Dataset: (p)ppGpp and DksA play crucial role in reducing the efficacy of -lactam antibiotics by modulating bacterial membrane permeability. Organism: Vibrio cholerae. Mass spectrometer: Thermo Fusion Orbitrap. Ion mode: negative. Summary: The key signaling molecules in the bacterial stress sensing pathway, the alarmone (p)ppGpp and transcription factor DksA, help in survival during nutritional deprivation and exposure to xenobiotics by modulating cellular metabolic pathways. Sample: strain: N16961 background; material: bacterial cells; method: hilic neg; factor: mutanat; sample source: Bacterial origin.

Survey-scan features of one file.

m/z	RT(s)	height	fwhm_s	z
123.9019	5	4.9e4	11	-
125.9001	5	2.3e4	15	-
169.8335	5	1.6e4	7	-
125.8989	5	1.3e4	11	-
184.8864	7	6.8e3	37	-
305.0821	8	2.0e4	7	-
213.0558	10	1.6e4	9	-
160.8436	10	1.3e4	39	-
220.8533	10	1.1e4	30	-
232.9755	12	4.2e4	46	-
158.8466	12	1.2e4	39	-
215.9601	12	4.9e3	18	-
285.2712	14	4.8e3	14	-
498.6622	17	5.9e3	19	-
206.8790	17	5.7e3	19	-
218.9598	21	1.1e4	25	-
222.8504	21	9.4e3	39	-
161.8423	24	7.1e3	41	-
784.2822	24	5.6e3	41	-
336.7793	24	5.4e3	11	-
370.8151	24	4.9e3	30	-
370.6923	28	5.8e3	19	-
338.7757	28	4.9e3	25	-
382.8725	28	4.8e3	41	-
352.7939	30	5.6e3	34	-
636.4168	30	5.0e3	21	-
344.9313	30	4.7e3	41	-
416.6586	31	5.3e3	43	-
532.6960	31	4.8e3	19	-
360.8253	33	5.6e3	30	-
500.6200	33	4.9e3	21	-
74.0245	35	6.3e3	28	-
80.9166	35	5.5e3	14	-
520.5547	35	4.9e3	32	-
164.8393	37	1.3e4	16	-
136.0402	37	4.8e3	12	-
374.6872	37	4.8e3	19	-
169.8767	39	9.3e3	16	-
356.8359	40	6.0e3	28	-
142.0508	40	4.6e3	14	-
296.8824	42	5.5e3	28	-
438.7058	42	5.3e3	34	-
257.2399	42	4.8e3	12	-
354.7521	42	4.8e3	21	-
426.7266	42	4.6e3	16	-
680.4281	44	5.6e3	23	-
100.9334	44	5.1e3	14	-
143.9155	46	1.2e4	12	-
194.9058	46	1.1e4	12	-
213.8799	46	9.5e3	16	-
462.5967	46	6.8e3	39	-
352.9454	46	6.1e3	11	-
143.9913	46	5.4e3	14	-
390.8151	46	5.3e3	39	-
188.9717	46	4.8e3	39	-
125.9001	46	4.6e3	9	-
509.5786	46	4.6e3	35	-
115.9205	47	1.6e4	14	-
177.9030	47	6.3e3	21	-
118.9267	47	6.0e3	7	-
748.3410	47	5.6e3	23	-
282.0700	49	4.3e4	7	-
117.9285	49	2.0e4	14	-
114.9339	49	9.9e3	12	-
281.1211	49	8.5e3	11	-
483.2916	51	4.6e4	7	-
257.8193	51	2.7e4	14	-
255.8222	51	2.6e4	16	-
391.1561	53	5.3e4	7	-
661.4394	53	4.9e4	7	-
489.2775	53	4.0e4	7	-
399.1168	53	3.6e4	5	-
395.2626	53	2.5e4	7	-
327.1640	53	1.7e4	9	-
332.1745	53	1.1e4	7	-
279.1639	54	5.2e4	7	-
363.1248	54	5.2e4	7	-
421.2265	54	5.0e4	7	1
365.2365	54	4.2e4	7	-
136.8915	54	4.1e4	9	-
341.1796	54	3.3e4	7	-
183.0115	54	2.6e4	7	-
657.4495	54	2.5e4	7	-
409.2629	54	2.1e4	7	-
433.2149	54	1.3e4	7	-
382.2503	54	1.2e4	7	-
758.4984	54	8.7e3	7	-
513.3102	56	3.2e4	7	-
653.3016	56	2.3e4	7	-
688.4615	56	6.0e3	21	-
162.9823	58	4.8e4	7	-
743.4874	60	4.7e4	9	-
731.4866	60	4.6e4	7	-
618.4760	60	1.6e4	5	-
152.9956	62	4.8e4	9	-
817.4646	62	4.5e4	9	1
285.2437	62	3.5e4	11	-
762.5009	62	2.5e4	5	-
277.1448	62	2.4e4	7	-
291.1965	63	4.1e4	7	-
